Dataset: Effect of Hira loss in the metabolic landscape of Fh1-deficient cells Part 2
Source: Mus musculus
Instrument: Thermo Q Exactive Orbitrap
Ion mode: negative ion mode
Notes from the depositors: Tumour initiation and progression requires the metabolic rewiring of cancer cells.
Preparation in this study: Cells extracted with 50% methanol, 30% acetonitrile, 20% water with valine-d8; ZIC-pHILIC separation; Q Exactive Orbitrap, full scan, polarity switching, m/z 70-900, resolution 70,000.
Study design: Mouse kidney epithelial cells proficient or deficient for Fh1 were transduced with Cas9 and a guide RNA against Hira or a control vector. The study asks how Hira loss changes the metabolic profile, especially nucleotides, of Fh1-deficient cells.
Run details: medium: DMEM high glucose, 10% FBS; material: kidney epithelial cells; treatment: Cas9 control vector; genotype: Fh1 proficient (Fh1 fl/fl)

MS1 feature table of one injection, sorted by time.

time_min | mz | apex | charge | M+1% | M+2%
3.23 | 203.104 | 2.0e5 | - | - | -
3.23 | 169.062 | 1.1e5 | - | - | -
3.25 | 98.025 | 6.0e5 | - | - | -
3.25 | 144.067 | 3.1e5 | - | - | -
3.27 | 219.186 | 1.2e5 | - | - | -
3.29 | 142.051 | 2.0e5 | - | - | -
3.29 | 216.051 | 1.3e5 | - | - | -
3.29 | 244.130 | 9.9e4 | - | - | -
3.31 | 208.119 | 3.5e5 | 1 | 10 | -
3.33 | 73.030 | 6.0e5 | - | - | -
3.33 | 337.162 | 1.9e5 | - | - | -
3.33 | 250.037 | 1.6e5 | - | - | -
3.33 | 194.046 | 1.2e5 | - | - | -
3.35 | 202.072 | 1.0e5 | - | - | -
3.35 | 89.015 | 8.5e4 | - | - | -
3.37 | 98.025 | 6.0e5 | 1 | 10 | -
3.37 | 216.088 | 2.4e5 | - | - | -
3.40 | 82.954 | 3.3e5 | - | - | -
3.40 | 74.025 | 1.1e5 | - | - | -
3.40 | 84.951 | 9.9e4 | - | - | -
3.42 | 128.042 | 8.7e4 | - | - | -
3.44 | 199.072 | 1.8e5 | - | - | -
3.44 | 190.037 | 9.1e4 | - | - | -
3.46 | 98.025 | 6.5e5 | - | - | -
3.48 | 196.029 | 2.6e5 | - | - | -
3.48 | 150.023 | 1.1e5 | - | - | -
3.50 | 355.098 | 1.4e5 | - | - | -
3.50 | 190.010 | 1.1e5 | - | - | -
3.52 | 117.019 | 4.4e5 | - | - | -
3.52 | 317.079 | 3.0e5 | - | - | -
3.52 | 93.019 | 1.0e5 | - | - | -
3.56 | 73.030 | 6.0e5 | - | - | -
3.56 | 302.001 | 2.1e5 | - | - | -
3.58 | 87.009 | 8.4e5 | - | - | -
3.58 | 89.029 | 3.7e5 | - | - | -
3.58 | 89.018 | 3.1e5 | - | - | -
3.58 | 164.063 | 2.9e5 | - | - | -
3.58 | 533.231 | 2.7e5 | - | - | -
3.58 | 71.014 | 1.4e5 | - | - | -
3.58 | 80.917 | 1.4e5 | - | - | -
3.58 | 83.036 | 1.3e5 | - | - | -
3.58 | 174.056 | 1.1e5 | - | - | -
3.58 | 180.067 | 1.0e5 | - | - | -
3.60 | 221.012 | 5.8e5 | - | - | -
3.60 | 89.016 | 5.5e5 | - | - | -
3.60 | 89.030 | 5.4e5 | - | - | -
3.60 | 259.130 | 1.9e5 | - | - | -
3.60 | 288.986 | 1.7e5 | - | - | -
3.60 | 248.115 | 1.5e5 | - | - | -
3.60 | 190.051 | 1.3e5 | - | - | -
3.60 | 248.054 | 1.0e5 | - | - | -
3.60 | 215.056 | 9.9e4 | - | - | -
3.60 | 391.126 | 9.3e4 | - | - | -
3.62 | 89.027 | 9.6e5 | - | - | -
3.62 | 164.064 | 6.5e5 | - | - | -
3.62 | 235.073 | 6.2e5 | 1 | 9 | -
3.62 | 238.128 | 6.2e5 | - | - | -
3.62 | 135.066 | 4.6e5 | - | - | -
3.62 | 338.037 | 3.0e5 | - | - | -
3.62 | 292.141 | 2.7e5 | - | - | -
3.62 | 226.109 | 2.5e5 | - | - | -
3.62 | 115.921 | 2.0e5 | - | - | -
3.62 | 164.060 | 1.7e5 | - | - | -
3.62 | 538.194 | 1.7e5 | - | - | -
3.62 | 139.007 | 1.5e5 | - | - | -
3.62 | 201.077 | 1.5e5 | - | - | -
3.62 | 120.046 | 1.4e5 | - | - | -
3.62 | 307.167 | 1.3e5 | - | - | -
3.62 | 218.046 | 1.3e5 | - | - | -
3.62 | 342.135 | 1.1e5 | - | - | -
3.62 | 199.038 | 1.0e5 | - | - | -
3.62 | 316.141 | 9.7e4 | - | - | -
3.62 | 207.077 | 9.2e4 | - | - | -
3.62 | 136.991 | 8.9e4 | - | - | -
3.62 | 164.087 | 8.9e4 | - | - | -
3.64 | 375.160 | 9.7e5 | 1 | 18 | -
3.64 | 315.097 | 7.0e5 | 1 | 13 | -
3.64 | 222.044 | 6.9e5 | - | - | -
3.64 | 329.151 | 4.1e5 | 1 | 28 | -
3.64 | 187.073 | 3.8e5 | - | - | -
3.64 | 173.093 | 3.2e5 | - | - | -
3.64 | 89.047 | 2.9e5 | - | - | -
3.64 | 116.929 | 2.3e5 | - | - | -
3.64 | 89.035 | 2.3e5 | - | - | -
3.64 | 562.222 | 2.2e5 | 1 | 20 | -
3.64 | 310.130 | 1.7e5 | - | - | -
3.64 | 586.248 | 1.3e5 | - | - | -
3.64 | 356.160 | 1.2e5 | - | - | -
3.64 | 293.115 | 1.1e5 | - | - | -
3.64 | 260.129 | 1.0e5 | - | - | -
3.64 | 461.161 | 1.0e5 | - | - | -
3.64 | 397.198 | 9.9e4 | - | - | -
3.64 | 306.077 | 9.4e4 | - | - | -
3.67 | 85.030 | 7.3e5 | - | - | -
3.67 | 201.088 | 4.8e5 | - | - | -
3.67 | 204.064 | 3.2e5 | - | - | -
3.67 | 184.061 | 2.3e5 | - | - | -
3.67 | 249.049 | 2.0e5 | - | - | -
3.67 | 188.093 | 1.9e5 | - | - | -
3.67 | 192.067 | 1.6e5 | - | - | -
3.67 | 179.056 | 1.2e5 | - | - | -
3.67 | 244.119 | 1.0e5 | - | - | -
3.67 | 773.312 | 9.0e4 | - | - | -
3.67 | 111.009 | 8.0e4 | - | - | -
3.69 | 103.040 | 3.7e5 | - | - | -
3.69 | 165.069 | 3.7e5 | - | - | -
3.69 | 353.116 | 3.1e5 | - | - | -
3.69 | 386.183 | 2.5e5 | - | - | -
3.69 | 298.141 | 1.3e5 | - | - | -
3.69 | 78.919 | 1.3e5 | - | - | -
3.69 | 173.057 | 9.5e4 | - | - | -
3.69 | 189.077 | 8.9e4 | - | - | -
3.71 | 306.058 | 6.3e5 | 1 | 11 | 13
3.71 | 115.040 | 4.6e5 | - | - | -
3.71 | 243.062 | 4.3e5 | - | - | -
3.71 | 80.965 | 3.3e5 | - | - | -
3.71 | 233.084 | 3.1e5 | - | - | -
3.71 | 204.088 | 2.2e5 | - | - | -
3.71 | 164.083 | 2.0e5 | - | - | -
3.71 | 154.037 | 1.7e5 | - | - | -
3.71 | 265.148 | 1.6e5 | - | - | -
3.71 | 260.060 | 1.3e5 | - | - | -
3.71 | 502.158 | 1.3e5 | - | - | -
3.71 | 324.987 | 1.2e5 | - | - | -
3.71 | 89.048 | 1.1e5 | - | - | -
3.71 | 242.104 | 1.1e5 | - | - | -
3.71 | 286.138 | 9.4e4 | - | - | -
3.73 | 128.038 | 5.1e5 | - | - | -
3.73 | 410.158 | 3.2e5 | 1 | 25 | -
3.73 | 366.167 | 2.8e5 | - | - | -
3.73 | 223.039 | 2.5e5 | - | - | -
3.73 | 128.030 | 2.5e5 | - | - | -
3.73 | 128.041 | 2.1e5 | - | - | -
3.73 | 189.057 | 1.5e5 | - | - | -
3.73 | 279.039 | 1.5e5 | - | - | -
3.73 | 413.169 | 1.4e5 | - | - | -
3.73 | 128.043 | 1.3e5 | - | - | -
3.73 | 330.131 | 1.2e5 | - | - | -
3.73 | 526.185 | 1.1e5 | - | - | -
3.73 | 174.077 | 1.0e5 | - | - | -
3.73 | 128.020 | 1.0e5 | - | - | -
3.75 | 229.083 | 3.4e5 | - | - | -
3.75 | 164.092 | 2.0e5 | - | - | -
3.75 | 230.115 | 1.9e5 | - | - | -
3.75 | 128.050 | 1.4e5 | - | - | -
3.75 | 322.989 | 1.3e5 | - | - | -
3.75 | 164.053 | 1.2e5 | - | - | -
3.75 | 342.086 | 1.2e5 | - | - | -
3.75 | 239.040 | 1.0e5 | - | - | -
3.75 | 534.235 | 9.8e4 | - | - | -
3.75 | 147.030 | 9.6e4 | - | - | -
3.75 | 269.103 | 9.0e4 | - | - | -
3.77 | 129.032 | 1.5e5 | - | - | -
3.77 | 340.127 | 1.3e5 | - | - | -
3.77 | 320.123 | 9.3e4 | - | - | -
3.77 | 223.109 | 8.6e4 | - | - | -
3.77 | 328.156 | 8.3e4 | - | - | -
3.79 | 374.121 | 4.7e5 | 1 | 18 | -
3.79 | 245.078 | 2.4e5 | - | - | -
3.79 | 250.037 | 1.2e5 | - | - | -
3.79 | 141.924 | 8.8e4 | - | - | -
3.81 | 91.040 | 8.9e5 | - | - | -
3.81 | 257.078 | 3.5e5 | - | - | -
3.81 | 156.963 | 1.8e5 | - | - | -
3.83 | 279.060 | 5.8e5 | 1 | 12 | -
3.83 | 317.079 | 3.0e5 | 1 | 17 | -
3.83 | 490.148 | 1.2e5 | - | - | -
3.83 | 190.010 | 1.2e5 | - | - | -
3.86 | 206.047 | 1.8e5 | - | - | -
3.86 | 550.211 | 1.5e5 | - | - | -
3.86 | 301.042 | 9.9e4 | - | - | -
3.88 | 308.074 | 1.7e5 | - | - | -
3.90 | 119.035 | 1.9e5 | - | - | -
3.92 | 328.046 | 1.1e5 | - | - | -
3.94 | 138.020 | 8.1e5 | - | - | -
3.94 | 112.052 | 4.4e5 | 1 | 6 | -
3.94 | 251.032 | 1.3e5 | - | - | -
3.96 | 219.167 | 1.0e5 | - | - | -
3.96 | 161.914 | 9.5e4 | - | - | -
3.98 | 444.199 | 2.8e5 | 1 | 23 | -
4.00 | 443.032 | 1.7e5 | - | - | -
4.00 | 231.944 | 9.8e4 | - | - | -
4.03 | 358.054 | 2.8e5 | - | - | -
4.03 | 484.165 | 2.2e5 | 1 | 24 | -
4.05 | 530.180 | 1.0e6 | 1 | 29 | 6
4.05 | 467.184 | 6.4e5 | 1 | 25 | -
4.05 | 569.142 | 2.3e5 | - | - | -
4.05 | 528.009 | 9.9e4 | - | - | -
4.05 | 356.172 | 8.2e4 | - | - | -
4.07 | 300.120 | 3.6e5 | 1 | 14 | -
4.07 | 124.984 | 2.2e5 | - | - | -
4.07 | 226.083 | 1.8e5 | - | - | -
4.09 | 209.949 | 3.7e5 | 1 | 12 | 12
4.09 | 654.120 | 1.5e5 | - | - | -
4.09 | 235.954 | 1.3e5 | - | - | -
4.09 | 695.253 | 8.7e4 | - | - | -
4.11 | 236.060 | 1.4e5 | - | - | -
4.11 | 509.079 | 8.0e4 | - | - | -
4.13 | 152.002 | 1.4e5 | - | - | -
4.15 | 280.079 | 6.9e5 | 1 | 10 | -
